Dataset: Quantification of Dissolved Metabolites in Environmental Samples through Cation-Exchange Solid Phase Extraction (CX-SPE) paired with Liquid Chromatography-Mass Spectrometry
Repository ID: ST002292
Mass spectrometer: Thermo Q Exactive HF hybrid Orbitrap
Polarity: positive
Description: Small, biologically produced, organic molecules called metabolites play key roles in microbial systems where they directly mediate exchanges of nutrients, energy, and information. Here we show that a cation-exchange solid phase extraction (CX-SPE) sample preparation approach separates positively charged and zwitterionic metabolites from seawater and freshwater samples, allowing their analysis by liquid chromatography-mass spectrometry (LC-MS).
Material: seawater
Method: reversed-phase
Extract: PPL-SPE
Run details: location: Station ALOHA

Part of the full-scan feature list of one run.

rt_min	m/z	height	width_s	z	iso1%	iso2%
0.83	284.110	6.2e4	2	-	-	-
0.83	148.977	1.6e5	7	-	-	-
0.83	137.988	1.3e5	5	-	-	-
0.83	235.907	1.1e5	8	-	-	-
0.83	195.077	9.3e4	3	-	-	-
0.83	209.965	8.6e4	7	-	-	-
0.83	113.108	6.6e4	3	-	-	-
0.83	179.154	6.4e4	3	-	-	-
0.84	244.024	2.0e5	6	-	-	-
0.84	171.993	1.7e5	6	-	-	-
0.84	391.284	1.1e5	9	-	-	-
0.84	152.016	1.1e5	10	-	-	-
0.84	213.924	8.4e4	5	-	-	-
0.84	122.097	7.7e4	5	-	-	-
0.84	194.975	6.9e4	7	-	-	-
0.84	144.934	6.3e4	3	-	-	-
0.84	257.113	6.0e4	3	-	-	-
0.84	171.055	3.9e5	11	-	-	-
0.84	157.083	3.0e5	4	-	-	-
0.84	139.073	2.9e5	3	-	-	-
0.84	278.027	1.8e5	8	-	-	-
0.84	128.951	1.4e5	6	-	-	-
0.84	188.563	1.1e5	7	-	-	-
0.84	185.154	1.0e5	9	-	-	-
0.84	184.170	9.9e4	7	-	-	-
0.84	273.127	8.2e4	4	-	-	-
0.84	332.955	7.1e4	5	-	-	-
0.84	184.043	7.0e4	6	-	-	-
0.84	130.098	6.3e4	4	-	-	-
0.84	309.939	6.1e4	4	-	-	-
0.84	149.035	6.1e4	3	-	-	-
0.85	202.997	5.3e5	7	1	13	-
0.85	221.008	2.4e5	6	-	-	-
0.85	339.069	1.8e5	8	-	-	-
0.85	260.001	1.5e5	5	-	-	-
0.85	171.102	7.6e4	5	-	-	-
0.85	199.180	7.1e4	8	-	-	-
0.85	111.056	6.5e4	4	-	-	-
0.85	196.048	6.0e4	3	-	-	-
0.86	199.988	2.3e5	5	-	-	-
0.86	163.133	1.3e5	10	-	-	-
0.86	142.996	1.2e5	10	-	-	-
0.86	132.004	1.1e5	10	-	-	-
0.86	162.007	1.0e5	8	-	-	-
0.86	160.039	9.7e4	7	-	-	-
0.86	169.977	8.1e4	5	-	-	-
0.86	223.988	7.5e4	4	-	-	-
0.86	139.982	6.8e4	6	-	-	-
0.86	99.081	2.5e5	11	-	-	-
0.86	192.160	2.0e5	5	-	-	-
0.86	245.936	1.7e5	8	-	-	-
0.86	236.985	1.2e5	5	-	-	-
0.86	192.976	9.1e4	9	-	-	-
0.86	214.254	7.8e4	4	-	-	-
0.86	93.070	6.5e4	6	-	-	-
0.86	119.086	6.4e4	6	-	-	-
0.86	211.062	6.0e4	2	-	-	-
0.86	260.151	5.9e4	3	-	-	-
0.87	218.975	4.9e5	6	-	-	-
0.87	216.879	8.7e4	3	-	-	-
0.87	143.031	8.1e4	3	-	-	-
0.87	180.575	8.0e4	3	-	-	-
0.87	297.897	7.7e4	3	-	-	-
0.87	234.947	7.0e4	3	-	-	-
0.87	150.014	2.9e5	11	-	-	-
0.87	176.972	1.8e5	6	-	-	-
0.87	114.972	1.2e5	6	-	-	-
0.87	179.981	1.2e5	4	-	-	-
0.87	129.979	1.0e5	9	-	-	-
0.87	130.967	1.0e5	6	-	-	-
0.87	98.072	7.5e4	1	-	-	-
0.87	151.937	7.0e4	4	-	-	-
0.87	169.067	6.5e4	3	-	-	-
0.88	213.969	1.2e5	3	-	-	-
0.88	219.084	1.2e5	5	-	-	-
0.88	155.107	1.1e5	10	-	-	-
0.88	127.112	1.0e5	10	-	-	-
0.88	125.003	9.6e4	8	-	-	-
0.88	167.107	8.5e4	7	-	-	-
0.88	128.082	7.2e4	3	-	-	-
0.88	219.134	6.6e4	3	-	-	-
0.88	99.056	5.2e5	2	-	-	-
0.88	163.056	3.7e5	3	-	-	-
0.88	288.155	2.7e5	5	-	-	-
0.88	195.959	2.5e5	5	-	-	-
0.88	97.008	1.9e5	8	-	-	-
0.88	149.940	1.6e5	10	-	-	-
0.88	164.062	1.4e5	2	-	-	-
0.88	107.086	1.1e5	9	-	-	-
0.88	180.087	9.9e4	3	-	-	-
0.88	111.969	9.4e4	7	-	-	-
0.88	199.169	8.4e4	7	-	-	-
0.88	200.972	8.3e4	5	-	-	-
0.88	140.067	7.9e4	1	-	-	-
0.88	316.053	7.0e4	4	-	-	-
0.88	134.987	5.8e4	3	-	-	-
0.89	210.058	5.0e5	181	-	-	-
0.89	102.971	4.6e5	4	-	-	-
0.89	128.107	2.9e5	9	-	-	-
0.89	120.981	1.6e5	4	-	-	-
0.89	175.050	1.5e5	31	-	-	-
0.89	146.118	1.3e5	3	-	-	-
0.89	223.063	1.2e5	2	-	-	-
0.89	165.046	1.0e5	3	-	-	-
0.89	106.992	1.0e5	9	-	-	-
0.89	159.011	9.7e4	9	-	-	-
0.89	220.051	7.0e4	3	-	-	-
0.89	146.092	2.3e5	1	-	-	-
0.89	168.096	2.2e5	1	-	-	-
0.89	235.165	1.6e5	1	-	-	-
0.89	105.004	1.6e5	2	-	-	-
0.89	140.082	1.5e5	2	-	-	-
0.89	167.093	1.4e5	1	-	-	-
0.89	207.068	1.2e5	1	-	-	-
0.89	123.117	8.5e4	9	-	-	-
0.90	231.134	4.1e5	2	-	-	-
0.90	125.079	3.9e5	2	-	-	-
0.90	203.139	2.9e5	2	-	-	-
0.90	189.073	2.5e5	1	-	-	-
0.90	97.084	2.3e5	2	-	-	-
0.90	134.118	1.9e5	1	-	-	-
0.90	106.065	1.2e5	1	-	-	-
0.90	169.083	5.0e5	2	-	-	-
0.90	142.123	4.8e5	2	-	-	-
0.90	187.094	4.7e5	1	-	-	-
0.90	180.102	4.2e5	3	-	-	-
0.90	143.118	3.3e5	2	-	-	-
0.90	196.097	2.9e5	3	-	-	-
0.90	156.102	2.8e5	2	-	-	-
0.90	165.102	2.7e5	3	-	-	-
0.90	205.089	2.6e5	1	-	-	-
0.90	130.123	2.5e5	1	-	-	-
0.90	170.118	2.2e5	3	-	-	-
0.90	247.129	2.2e5	3	-	-	-
0.90	245.150	2.1e5	3	-	-	-
0.90	114.085	2.1e5	1	-	-	-
0.90	294.155	2.1e5	3	-	-	-
0.90	216.134	2.1e5	2	-	-	-
0.90	284.124	2.0e5	4	-	-	-
0.90	324.165	1.9e5	2	-	-	-
0.90	335.145	1.8e5	2	-	-	-
0.90	97.076	1.8e5	2	-	-	-
0.90	198.113	1.7e5	3	-	-	-
0.90	226.119	1.7e5	2	-	-	-
0.90	158.118	1.6e5	3	-	-	-
0.90	176.128	1.6e5	2	-	-	-
0.90	185.128	1.5e5	3	-	-	-
0.90	319.100	1.4e5	2	-	-	-
0.90	318.166	1.3e5	2	-	-	-
0.90	275.160	1.3e5	1	-	-	-
0.90	157.097	1.2e5	3	-	-	-
0.90	393.137	1.0e5	2	-	-	-
0.91	158.154	5.2e5	2	-	-	-
0.91	225.087	4.9e5	2	-	-	-
0.91	139.073	4.8e5	2	-	-	-
0.91	229.118	4.3e5	3	-	-	-
0.91	194.118	4.2e5	4	-	-	-
0.91	96.045	4.2e5	2	-	-	-
0.91	150.091	4.0e5	2	-	-	-
0.91	212.128	3.9e5	2	-	-	-
0.91	208.097	3.8e5	4	-	-	-
0.91	124.040	3.6e5	2	-	-	-
0.91	241.118	3.4e5	5	-	-	-
0.91	264.144	3.2e5	2	-	-	-
0.91	154.123	3.0e5	2	-	-	-
0.91	257.113	2.9e5	3	-	-	-
0.91	265.095	2.8e5	2	-	-	-
0.91	176.092	2.8e5	3	-	-	-
0.91	227.103	2.8e5	8	-	-	-
0.91	217.118	2.7e5	3	-	-	-
0.91	146.081	2.7e5	3	-	-	-
0.91	259.129	2.7e5	3	-	-	-
0.91	187.108	2.6e5	2	-	-	-
0.91	248.113	2.6e5	3	-	-	-
0.91	218.102	2.6e5	4	-	-	-
0.91	277.140	2.5e5	3	-	-	-
0.91	182.081	2.4e5	2	-	-	-
0.91	134.071	2.3e5	1	-	-	-
0.91	182.118	2.3e5	3	-	-	-
0.91	168.102	2.3e5	2	-	-	-
0.91	256.154	2.2e5	2	-	-	-
0.91	287.124	2.2e5	6	-	-	-
0.91	222.134	2.2e5	2	-	-	-
0.91	203.103	2.1e5	3	-	-	-
0.91	232.118	2.1e5	3	-	-	-
0.91	242.139	2.0e5	3	-	-	-
0.91	305.134	2.0e5	2	-	-	-
0.91	226.107	2.0e5	3	-	-	-
0.91	244.118	2.0e5	3	-	-	-
0.91	289.140	1.9e5	2	-	-	-
0.91	258.134	1.9e5	3	-	-	-
0.91	206.102	1.9e5	3	-	-	-
0.91	220.154	1.9e5	1	-	-	-
0.91	266.103	1.9e5	3	-	-	-
0.91	346.161	1.9e5	2	-	-	-
0.91	151.087	1.9e5	3	-	-	-
0.91	223.108	1.8e5	4	-	-	-
0.91	215.139	1.8e5	5	-	-	-
0.91	296.124	1.8e5	7	-	-	-
0.91	280.139	1.8e5	2	-	-	-
0.91	300.155	1.7e5	2	-	-	-
0.91	270.109	1.7e5	3	-	-	-
0.91	285.094	1.7e5	2	-	-	-
0.91	301.139	1.7e5	7	-	-	-
0.91	254.139	1.7e5	16	-	-	-
0.91	173.100	1.7e5	1	-	-	-
0.91	200.128	1.6e5	4	-	-	-
0.91	285.145	1.6e5	14	-	-	-
0.91	308.134	1.6e5	4	-	-	-
0.91	256.129	1.6e5	4	-	-	-
0.91	286.140	1.6e5	3	-	-	-
0.91	261.094	1.6e5	5	-	-	-
0.91	185.092	1.6e5	3	-	-	-
0.91	222.076	1.6e5	2	-	-	-
0.91	127.039	1.5e5	4	-	-	-
0.91	230.113	1.5e5	3	-	-	-
0.91	336.165	1.5e5	2	-	-	-
0.91	320.134	1.5e5	6	-	-	-
0.91	234.097	1.5e5	4	-	-	-
0.91	249.145	1.5e5	2	-	-	-
0.91	319.150	1.4e5	5	-	-	-
0.91	210.076	1.4e5	5	-	-	-
0.91	338.145	1.4e5	2	-	-	-
0.91	244.129	1.4e5	4	-	-	-
0.91	258.145	1.4e5	2	-	-	-
0.91	184.133	1.4e5	12	-	-	-
0.91	194.081	1.4e5	5	-	-	-
0.91	195.113	1.4e5	5	-	-	-
0.91	359.109	1.4e5	6	-	-	-
0.91	306.118	1.4e5	15	-	-	-
0.91	272.149	1.4e5	7	-	-	-
0.91	309.145	1.3e5	1	-	-	-
0.91	352.197	1.3e5	3	-	-	-
0.91	214.144	1.3e5	2	-	-	-
0.91	291.155	1.3e5	2	-	-	-
0.91	228.134	1.3e5	2	-	-	-
0.91	366.140	1.1e5	1	-	-	-
0.91	165.055	1.1e5	3	-	-	-
0.91	197.129	1.1e5	2	-	-	-
0.91	326.135	1.1e5	3	-	-	-
0.91	231.084	4.9e5	2	-	-	-
0.91	429.185	4.4e5	2	-	-	-
0.91	202.107	4.2e5	5	-	-	-
0.91	181.134	3.6e5	2	-	-	-
0.91	317.182	3.2e5	2	-	-	-
0.91	285.108	3.1e5	4	-	-	-
0.91	243.134	2.9e5	3	-	-	-
0.91	204.087	2.8e5	3	-	-	-
0.91	327.119	2.8e5	16	-	-	-
0.91	224.092	2.7e5	3	-	-	-
0.91	338.181	2.7e5	2	-	-	-
0.91	217.104	2.5e5	1	-	-	-
0.91	238.107	2.5e5	5	-	-	-
0.91	213.123	2.5e5	3	-	-	-
0.91	179.118	2.5e5	4	-	-	-
0.91	299.124	2.4e5	13	-	-	-
0.91	197.092	2.3e5	3	-	-	-
0.91	243.098	2.3e5	4	-	-	-
0.91	260.113	2.3e5	3	-	-	-
0.91	199.094	2.2e5	2	-	-	-
0.91	313.103	2.2e5	14	-	-	-
0.91	273.108	2.2e5	3	-	-	-
0.91	215.102	2.2e5	3	-	-	-
0.91	270.134	2.1e5	4	-	-	-
0.91	258.109	2.1e5	3	-	-	-
0.91	297.108	2.1e5	27	-	-	-
0.91	315.119	2.1e5	7	-	-	-
0.91	271.093	2.1e5	6	-	-	-
0.91	255.098	2.1e5	8	-	-	-
0.91	228.123	2.0e5	7	-	-	-
0.91	341.098	2.0e5	10	-	-	-
0.91	227.139	2.0e5	3	-	-	-
0.91	141.055	2.0e5	3	-	-	-
0.91	298.140	1.9e5	3	-	-	-
0.91	276.144	1.9e5	4	-	-	-
0.91	242.114	1.9e5	3	-	-	-
0.91	278.124	1.9e5	5	-	-	-
0.91	254.102	1.8e5	3	-	-	-
0.91	283.093	1.8e5	8	-	-	-
0.91	216.123	1.8e5	10	-	-	-
0.91	267.098	1.8e5	3	-	-	-
0.91	275.124	1.8e5	4	-	-	-
0.91	174.076	1.8e5	4	-	-	-
0.91	231.098	1.7e5	3	-	-	-
0.91	281.113	1.7e5	34	-	-	-
0.91	300.119	1.6e5	3	-	-	-
0.91	253.118	1.6e5	16	-	-	-
0.91	255.134	1.6e5	16	-	-	-
0.91	246.134	1.6e5	7	-	-	-
0.91	225.123	1.6e5	8	-	-	-
0.91	268.118	1.6e5	5	-	-	-
0.91	282.134	1.6e5	6	-	-	-
0.91	357.129	1.6e5	16	-	-	-
0.91	131.082	1.6e5	4	-	-	-
0.91	282.155	1.6e5	3	-	-	-
0.91	316.151	1.6e5	2	-	-	-
0.91	246.097	1.5e5	4	-	-	-
0.91	329.135	1.5e5	4	-	-	-
0.91	313.139	1.5e5	16	-	-	-
0.91	293.121	1.5e5	3	-	-	-
0.91	210.113	1.5e5	10	-	-	-
0.91	211.072	1.5e5	2	-	-	-
0.91	284.149	1.5e5	10	-	-	-
0.91	371.109	1.5e5	16	-	-	-
0.91	314.135	1.5e5	4	-	-	-
0.91	178.086	1.4e5	10	-	-	-
0.91	284.113	1.4e5	4	-	-	-
0.91	373.124	1.4e5	5	-	-	-
0.91	322.150	1.4e5	7	-	-	-
0.91	248.149	1.4e5	3	-	-	-
0.91	312.119	1.4e5	6	-	-	-
0.91	304.140	1.4e5	2	-	-	-
0.91	315.155	1.4e5	1	-	-	-
0.91	317.135	1.4e5	3	-	-	-
0.91	188.128	1.3e5	4	-	-	-
0.91	298.129	1.3e5	9	-	-	-
0.91	114.045	1.3e5	1	-	-	-
0.91	370.125	1.3e5	6	-	-	-
0.91	274.140	1.3e5	3	-	-	-
0.91	228.098	1.2e5	3	-	-	-
0.91	288.108	1.2e5	19	-	-	-
0.91	286.129	1.2e5	11	-	-	-
0.91	299.088	1.2e5	6	-	-	-
0.91	129.055	1.2e5	8	-	-	-
0.91	340.114	1.2e5	4	-	-	-
0.91	328.114	1.2e5	6	-	-	-
0.91	261.108	1.2e5	2	-	-	-
0.91	249.123	1.2e5	9	-	-	-
0.91	303.119	1.2e5	4	-	-	-
0.91	181.097	1.2e5	2	-	-	-
0.91	259.093	1.2e5	7	-	-	-
0.91	234.134	1.2e5	2	-	-	-
0.91	286.103	1.1e5	3	-	-	-
0.91	235.108	1.1e5	4	-	-	-
0.91	306.155	1.1e5	2	-	-	-
0.91	289.103	1.1e5	1	-	-	-
0.91	237.123	1.1e5	49	-	-	-
0.91	338.135	1.1e5	15	-	-	-
0.91	157.086	9.7e4	9	-	-	-
0.91	169.086	9.7e4	18	-	-	-
0.92	283.058	4.5e5	1	-	-	-
0.92	140.071	3.9e5	2	-	-	-
0.92	179.017	3.5e5	2	-	-	-
0.92	186.055	3.2e5	2	-	-	-
0.92	229.155	3.0e5	2	-	-	-
0.92	158.081	2.9e5	3	-	-	-
0.92	271.129	2.8e5	8	-	-	-
0.92	209.045	2.7e5	2	-	-	-
0.92	191.034	2.7e5	2	-	-	-
0.92	131.039	2.6e5	2	-	-	-
0.92	202.180	2.5e5	1	-	-	-
0.92	206.139	2.4e5	3	-	-	-
0.92	269.113	2.3e5	11	-	-	-
0.92	133.541	2.3e5	2	-	-	-
0.92	279.192	2.2e5	2	-	-	-
0.92	128.030	2.2e5	1	-	-	-
0.92	104.043	2.1e5	2	-	-	-
0.92	273.145	2.1e5	3	-	-	-
0.92	211.033	2.0e5	2	-	-	-
0.92	105.049	2.0e5	2	-	-	-
0.92	213.087	2.0e5	4	-	-	-
0.92	343.114	1.9e5	14	-	-	-
0.92	272.113	1.9e5	3	-	-	-
0.92	114.055	1.8e5	4	-	-	-
0.92	174.149	1.7e5	2	-	-	-
0.92	301.103	1.7e5	6	-	-	-
0.92	329.098	1.7e5	5	-	-	-
0.92	201.087	1.7e5	5	-	-	-
0.92	212.090	1.6e5	2	-	-	-
0.92	201.123	1.6e5	5	-	-	-
0.92	345.129	1.6e5	4	-	-	-
0.92	336.129	1.6e5	5	-	-	-
0.92	300.144	1.6e5	5	-	-	-
0.92	342.130	1.5e5	3	-	-	-
0.92	354.130	1.4e5	9	-	-	-
0.92	110.526	1.4e5	1	-	-	-
0.92	292.103	1.3e5	3	-	-	-
0.92	250.129	1.3e5	3	-	-	-
0.92	383.109	1.3e5	16	-	-	-
0.92	331.114	1.3e5	8	-	-	-
0.92	209.092	1.3e5	5	-	-	-
0.92	318.118	1.2e5	30	-	-	-
0.92	126.055	1.2e5	12	-	-	-
0.92	260.124	1.2e5	2	-	-	-
0.92	287.088	1.2e5	2	-	-	-
0.92	347.131	1.1e5	3	-	-	-
0.92	98.060	1.1e5	11	-	-	-
0.92	356.146	1.1e5	4	-	-	-
0.92	304.103	9.7e4	3	-	-	-
0.92	122.033	4.6e5	2	-	-	-
0.92	204.066	3.4e5	2	-	-	-
0.92	152.071	3.2e5	5	-	-	-
0.92	247.165	2.8e5	2	-	-	-
0.92	227.081	2.6e5	2	-	-	-
0.92	287.110	2.4e5	2	-	-	-
0.92	199.108	2.3e5	15	-	-	-
0.92	247.100	2.2e5	3	-	-	-
0.92	167.023	2.2e5	2	-	-	-
0.92	232.061	2.2e5	2	-	-	-
0.92	330.166	1.9e5	4	-	-	-
